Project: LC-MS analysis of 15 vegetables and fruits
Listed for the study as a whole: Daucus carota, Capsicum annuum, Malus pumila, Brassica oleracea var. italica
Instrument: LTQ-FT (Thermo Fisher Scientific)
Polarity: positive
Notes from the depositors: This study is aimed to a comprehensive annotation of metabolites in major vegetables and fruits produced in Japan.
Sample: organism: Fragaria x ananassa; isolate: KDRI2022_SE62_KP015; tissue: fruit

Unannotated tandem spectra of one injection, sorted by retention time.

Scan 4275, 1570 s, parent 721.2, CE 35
456.8:999 588.9:959 558.3:280 265.1:279 325.1:278 702.6:259 427.2:251 559.0:238 426.5:223 551.1:207 685.0:198 591.1:150 592.4:150 634.3:146 664.8:145 295.1:141 229.0:127 573.1:127 420.7:126 630.8:123 600.3:122 358.0:120 552.8:117 397.1:112 438.1:91 654.5:82 655.4:79 522.7:79

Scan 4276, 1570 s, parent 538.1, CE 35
334.0:999 409.1:689 473.7:137 520.2:112 306.0:96 231.0:60 317.1:43 436.0:34

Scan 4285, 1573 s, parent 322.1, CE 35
193.0:999 175.9:233 233.0:178 304.2:53 144.0:38

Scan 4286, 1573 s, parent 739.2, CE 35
722.4:999 721.4:999 366.2:545 568.5:415 456.9:358 518.1:329 610.5:313 509.6:305 512.3:243 678.5:238 651.1:238 723.1:233 685.8:217 524.2:194 592.4:177 367.2:166 611.3:145 556.6:131 704.3:126 571.1:115 604.3:92 577.2:88 666.7:80 624.2:70 399.2:65 593.0:62 348.0:56 296.3:53

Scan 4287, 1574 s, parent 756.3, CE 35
739.7:999 720.9:650 588.5:540 740.3:353 589.5:353 721.7:295 590.3:278 607.1:268 456.8:244 475.0:239 738.6:221 676.2:212 558.7:205 691.2:148 450.2:140 476.0:139 690.2:138 748.7:117 657.2:108 426.5:105 608.0:104 682.1:91 733.5:89 711.3:75 524.3:53 747.8:51 559.8:50 274.8:44

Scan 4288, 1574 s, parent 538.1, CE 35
334.1:999 409.1:765 473.7:164 520.3:120 306.0:103 436.1:79 231.0:53 317.2:39 500.8:28 474.3:22

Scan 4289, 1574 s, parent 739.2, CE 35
612.1:999 701.5:884 400.2:871 723.2:714 584.5:649 540.5:579 693.4:576 533.4:450 626.7:438 509.2:359 430.0:355 705.5:300 607.8:291 666.9:269 602.4:258 706.2:251 491.3:251 421.1:244 536.9:226 258.7:195 417.9:187 620.2:178 722.2:152 618.9:143 577.2:138 591.4:138 332.1:136 237.2:135

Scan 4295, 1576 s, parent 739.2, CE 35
721.0:999 607.0:408 475.1:402 588.9:350 457.1:275 456.5:257 474.5:225 558.9:213 426.8:162 719.8:157 673.4:110 644.4:97 295.0:89 265.2:81 558.2:80 718.0:77 458.3:76 362.3:76 622.1:74 665.0:74 722.3:70 637.2:70 624.4:65 434.1:61 576.2:55 395.0:55 593.3:54 571.1:54

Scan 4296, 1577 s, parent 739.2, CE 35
722.0:999 611.2:879 610.2:750 721.3:656 703.4:634 592.3:455 416.5:436 308.4:427 523.0:419 509.4:330 705.4:265 723.0:259 655.6:252 482.2:244 295.2:229 434.8:197 635.2:182 474.1:164 593.2:162 668.2:145 676.2:134 532.6:124 709.2:119 439.4:99 481.2:99 641.3:86 267.1:83 446.5:79

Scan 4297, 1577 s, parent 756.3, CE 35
738.9:999 740.0:546 721.9:455 721.0:402 589.8:319 456.8:301 606.8:167 675.9:161 609.5:147 720.3:143 475.2:118 588.6:104 600.4:103 558.5:102 475.9:77 427.8:72 568.4:69 648.2:64 553.5:61 281.1:60 324.9:55 595.3:51 624.9:47 571.4:41 644.3:39 559.3:38 564.0:37 457.8:35

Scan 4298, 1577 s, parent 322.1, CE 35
194.0:999 193.0:731 234.0:229 177.0:192 176.0:173 305.1:109 233.0:76 143.9:44 144.9:29

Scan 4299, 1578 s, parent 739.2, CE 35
533.3:999 723.0:857 602.2:800 722.2:596 404.3:586 704.1:566 723.7:542 661.4:529 705.6:468 609.7:443 491.1:380 589.9:298 254.2:289 418.1:289 473.3:278 476.3:273 635.2:260 611.2:258 237.3:239 584.2:234 615.7:209 692.1:205 659.8:186 678.3:184 467.2:176 579.0:161 306.1:147 612.1:143

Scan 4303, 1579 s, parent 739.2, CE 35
720.6:999 474.8:671 606.9:662 456.7:642 588.8:527 426.8:326 706.3:307 558.7:305 610.2:302 265.1:222 294.9:202 373.1:156 445.2:139 342.9:119 644.3:107 685.0:92 659.1:85 241.2:77 535.1:77 407.1:74 481.3:72 624.6:70 650.4:70 569.0:66 663.0:64 607.5:63 592.1:57 609.4:49

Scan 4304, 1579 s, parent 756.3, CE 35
739.0:999 721.8:669 720.5:628 588.6:300 739.9:286 426.9:258 681.3:240 474.8:233 675.4:228 691.4:218 624.7:217 690.4:175 609.3:171 457.1:164 607.3:135 608.1:129 589.2:110 667.6:101 414.6:71 628.1:66 616.1:64 661.9:62 509.2:58 475.5:48 593.2:40 728.4:39 657.6:25 666.8:24

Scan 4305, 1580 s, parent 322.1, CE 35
194.0:999 193.0:824 176.9:238 176.0:215 234.1:191 305.1:138 233.0:84 143.9:32 144.9:28 286.9:24

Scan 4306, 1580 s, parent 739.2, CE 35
533.4:999 579.3:792 705.2:769 599.6:710 628.8:651 722.1:625 602.2:433 397.1:417 620.7:395 594.3:381 477.4:343 595.3:326 689.3:321 475.4:319 676.7:318 400.7:269 537.1:264 678.7:164 354.3:159 578.4:154 279.6:123 467.2:121 528.0:117 723.2:86 448.9:80 577.0:80 630.7:75 556.3:67

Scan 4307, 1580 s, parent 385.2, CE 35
252.9:999 367.1:499 294.8:362 270.1:258 348.8:257 277.0:184 222.8:155 324.8:144 258.9:128 163.0:105 321.1:96 186.9:94 337.1:88 368.2:78 339.2:54 307.0:54 373.2:51 378.6:46 226.5:42 327.1:42 134.2:40 343.3:39 171.2:37 191.0:36 265.0:36 349.6:33 212.3:33 253.7:32

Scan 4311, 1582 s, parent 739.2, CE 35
721.0:999 589.0:687 475.0:543 456.8:472 426.9:382 559.0:334 701.3:282 442.6:270 606.7:254 325.1:214 295.0:169 707.1:149 722.1:145 432.1:127 438.6:122 577.2:120 578.1:106 569.6:100 405.2:100 474.2:99 523.3:97 658.3:94 327.3:89 535.0:86 700.3:83 276.9:79 609.9:79 646.4:79

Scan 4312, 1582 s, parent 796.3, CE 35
570.5:999 628.4:728 365.0:519 546.7:491 561.6:411 438.9:378 761.0:320 778.4:316 777.6:291 514.7:220 454.3:193 705.3:184 633.2:165 496.1:161 391.3:154 625.4:134 675.8:130 789.4:125 496.9:117 314.6:93 322.8:85 306.8:81 721.6:81 421.1:81 649.0:75 456.3:71 663.6:45

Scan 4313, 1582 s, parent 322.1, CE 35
194.0:999 193.0:795 234.0:206 177.0:189 176.0:175 305.1:127 233.0:67 144.9:39 143.9:35 287.1:23

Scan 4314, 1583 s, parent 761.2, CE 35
629.3:999 701.3:509 743.4:329 497.2:318 630.4:124 702.4:107 641.4:90 419.2:75 599.3:72 611.4:70 744.4:50 569.3:44 437.2:43 365.2:37 498.3:32 479.3:24 581.3:22

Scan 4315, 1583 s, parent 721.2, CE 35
589.9:999 457.7:736 602.7:657 592.2:637 678.0:527 427.7:457 325.1:372 548.2:363 588.8:234 397.3:230 664.4:227 486.1:223 683.8:218 542.2:211 472.0:209 294.9:209 538.4:205 287.0:176 456.7:168 559.3:165 552.7:157 587.5:141 637.9:139 411.4:137 415.4:136 593.0:119 516.3:118 540.3:118

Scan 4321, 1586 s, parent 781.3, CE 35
714.5:999 771.4:893 690.4:883 741.1:626 618.9:596 682.5:552 628.9:529 704.8:487 685.2:432 542.8:410 781.4:404 623.1:391 576.2:390 750.3:337 323.9:330 647.3:326 366.9:293 458.9:261 719.6:241 567.8:221 365.1:216 372.2:207 607.4:184 295.2:184 609.3:168 534.0:159 661.6:152 635.4:148

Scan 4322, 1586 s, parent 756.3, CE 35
739.0:999 720.9:500 589.0:253 474.9:181 558.9:171 607.0:161 738.3:94 681.3:68 426.3:67 252.1:62 719.1:56 600.1:55 453.2:51 675.8:50 438.2:48 463.0:47 459.2:47 457.1:44 426.9:38 702.3:35 294.8:34 544.1:33 593.5:29 540.8:21 444.7:21

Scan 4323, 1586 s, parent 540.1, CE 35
411.1:999 336.0:407 465.2:141 308.1:115 522.1:81 233.0:45 393.2:44 318.1:29 179.0:23

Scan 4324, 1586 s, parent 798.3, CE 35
780.2:999 738.2:653 567.8:641 631.0:599 665.4:559 570.8:548 626.6:450 669.2:269 404.9:242 326.9:229 315.1:167 389.3:167 433.1:166

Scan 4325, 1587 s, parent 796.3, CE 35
760.5:999 706.0:745 347.1:519 438.8:429 675.1:357 628.7:343 364.5:306 570.1:289 514.3:286 777.0:260 534.6:256 758.2:219 402.4:177 287.2:131 365.2:69

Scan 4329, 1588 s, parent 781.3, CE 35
715.4:999 576.3:690 652.4:496 772.5:491 753.6:488 763.6:450 714.3:358 544.9:237 685.5:226 650.0:224 638.1:214 720.1:204 389.3:198 415.3:183 640.4:174 707.3:152 762.4:145 421.0:130 544.0:127 693.4:124 667.5:120 704.6:99 619.1:94 647.6:93 691.0:85 745.4:78 651.3:74 417.5:63

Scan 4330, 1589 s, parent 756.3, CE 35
739.0:999 721.0:790 738.4:583 588.7:380 606.9:275 666.5:262 657.1:230 613.6:206 427.0:182 558.8:123 675.3:108 453.3:108 475.2:103 557.5:98 231.0:92 456.9:87 691.0:83 325.1:80 387.3:78 627.4:77 261.1:68 533.9:65 691.7:59 720.1:35 522.8:30 576.0:27 420.8:25 461.6:23

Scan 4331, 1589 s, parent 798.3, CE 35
780.2:999 637.4:893 752.0:890 576.1:879 710.4:605 487.1:453 692.3:426 553.5:392 337.9:277 469.1:255 334.2:241 728.7:210 722.7:183 635.3:156 590.0:138 618.8:118 283.4:99

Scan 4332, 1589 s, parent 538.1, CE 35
411.1:999 336.1:519 335.1:174 410.1:140 465.2:122 308.1:108 522.2:88 334.0:72 409.1:56 233.1:50 393.0:32 318.0:27 521.2:26 319.2:25

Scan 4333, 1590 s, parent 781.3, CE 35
536.5:999 763.6:767 404.5:441 747.4:410 764.8:298 781.6:258 668.4:246 456.9:214 247.8:190 327.3:145 653.4:114 365.3:99

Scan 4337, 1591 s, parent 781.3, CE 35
714.7:999 648.6:545 715.8:523 707.7:425 695.3:415 552.5:389 763.2:389 698.2:326 571.9:310 481.1:238 487.2:215 605.1:211 735.6:171 550.6:167 650.8:158 589.1:157 633.3:141 652.1:139 510.2:136 781.6:133 560.2:120 660.2:115 359.5:114 260.5:107 764.6:107 543.2:104 649.3:101 690.3:86

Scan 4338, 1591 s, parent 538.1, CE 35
335.0:999 410.2:786 334.0:626 409.2:475 521.3:132 307.1:98 306.0:86 231.0:56 232.1:44 318.2:43 317.1:31

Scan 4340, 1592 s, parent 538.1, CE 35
411.1:999 336.1:740 335.1:244 410.1:188 334.1:161 522.2:140 308.0:116 409.0:96 465.1:90 233.0:41 319.1:36 307.2:29 393.1:29 231.0:27 521.1:26 318.1:21

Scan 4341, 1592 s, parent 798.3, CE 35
640.4:999 669.4:845 710.7:771 788.8:674 490.1:597 628.4:544 548.2:525 436.2:363 630.5:281 618.1:277 680.9:268 624.2:183 347.2:174 286.4:174 649.1:145 562.4:118 584.2:108 292.9:108 361.2:97

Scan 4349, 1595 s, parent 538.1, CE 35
334.0:999 409.0:737 520.2:121 306.0:105 231.0:72 317.1:51

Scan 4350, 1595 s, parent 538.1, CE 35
334.1:999 409.1:763 335.1:744 410.1:658 521.2:125 306.0:105 307.1:82 520.2:68 231.1:66 317.1:44 232.0:34 318.2:34

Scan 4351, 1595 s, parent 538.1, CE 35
411.1:999 336.1:935 335.1:656 410.1:528 334.1:401 409.2:266 522.2:147 308.1:147 521.2:98 319.1:62 465.2:60 231.1:58 306.0:51 233.2:45 307.0:45 318.1:36 232.2:24 393.1:21

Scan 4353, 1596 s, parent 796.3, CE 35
604.2:999 768.4:840 496.8:455 230.9:431 364.8:430 421.1:429 558.3:309 778.7:290 778.0:240 680.5:212 769.9:211 265.2:204 646.1:203 629.0:185 255.1:182 397.3:181 664.3:147 271.0:143 496.1:139 758.8:139 328.9:133 438.8:125 602.0:125 628.0:118 634.3:118 360.2:111 331.4:104

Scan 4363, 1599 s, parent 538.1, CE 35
334.0:999 409.1:735 520.2:108 306.1:105 231.1:59 317.2:50

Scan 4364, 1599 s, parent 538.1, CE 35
335.1:999 410.1:930 334.1:758 409.1:386 521.2:162 307.0:91 306.1:84 231.1:66 232.1:60 317.1:57 318.1:55 474.1:21

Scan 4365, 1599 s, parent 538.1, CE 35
336.0:999 411.1:976 335.1:406 410.1:384 334.1:328 409.1:178 522.2:140 308.1:123 521.1:55 233.0:49 319.2:44 465.1:41 231.0:41 307.1:35 306.0:33 318.1:25

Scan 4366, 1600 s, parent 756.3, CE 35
720.8:999 739.1:990 738.4:436 588.8:319 558.9:234 606.7:159 456.9:152 474.9:107 426.6:69 624.0:65 585.4:58 690.5:57 730.9:57 492.4:44 558.2:37 666.2:30 340.4:26 534.1:23 453.2:21

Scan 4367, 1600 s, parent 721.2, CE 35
456.9:999 588.8:924 295.1:809 426.9:463 264.9:269 324.8:202 456.2:172 703.4:129 390.9:120 591.2:106 461.3:65 534.3:62 486.8:62 504.6:58 559.2:56 589.7:55 412.0:52 229.1:49 573.0:49 522.9:48 481.1:47 325.5:47 579.2:46 518.2:45 675.3:44 527.1:42 627.2:40 389.2:39

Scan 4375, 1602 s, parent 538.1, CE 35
334.0:999 409.0:705 306.0:101 520.2:98 231.0:61 317.1:49

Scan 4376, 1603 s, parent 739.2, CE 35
721.1:999 475.0:845 588.8:694 426.8:455 456.8:393 559.0:260 719.7:244 295.2:190 702.4:181 691.1:148 523.1:145 707.4:143 607.0:143 259.0:119 520.6:108 565.0:98 379.0:93 558.1:91 675.2:90 534.0:89 644.3:84 391.1:73 324.9:64 703.2:63 723.5:60 494.0:54 673.0:54 648.4:52

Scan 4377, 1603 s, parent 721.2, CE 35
456.9:999 588.9:773 426.6:367 295.1:326 325.0:225 427.3:145 264.9:138 396.5:133 702.6:120 558.7:97 705.4:86 390.8:75 684.3:67 211.0:66 704.4:62 240.9:60 312.5:49 523.3:37 591.4:37 658.3:32 555.0:31 407.9:31 676.3:30 556.1:30 276.7:29 258.8:29 721.0:27 421.5:27

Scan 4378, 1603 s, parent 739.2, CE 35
708.0:999 503.3:902 722.3:850 610.2:827 604.1:808 720.5:712 607.4:683 565.5:654 588.5:632 594.2:628 532.1:559 577.3:558 454.4:550 606.6:522 721.5:493 619.2:448 493.6:427 453.3:408 704.1:298 593.4:263 536.2:262 458.1:242 397.1:219 331.9:183 635.2:165 439.4:153 315.2:143 687.3:123

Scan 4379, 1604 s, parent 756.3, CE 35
738.9:999 720.9:576 588.8:294 739.9:288 456.8:277 606.8:152 474.8:137 624.6:113 690.4:91 589.8:89 609.9:83 475.8:75 492.2:64 625.5:63 627.0:62 666.3:62 535.5:60 722.0:58 684.6:50 560.0:50 325.1:41 667.0:35 534.4:29 409.0:28 675.2:27 275.1:26 607.8:23 403.3:21

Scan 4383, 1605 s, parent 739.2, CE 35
721.0:999 456.9:681 475.0:640 588.5:482 589.2:403 607.0:393 558.8:304 295.1:250 427.0:202 265.1:200 565.2:169 720.3:159 324.9:112 397.7:97 707.0:84 552.9:84 610.6:81 596.2:80 313.3:80 663.3:78 259.0:66 673.1:62 605.8:59 562.3:55 409.1:51 703.5:47 349.4:45 591.3:42
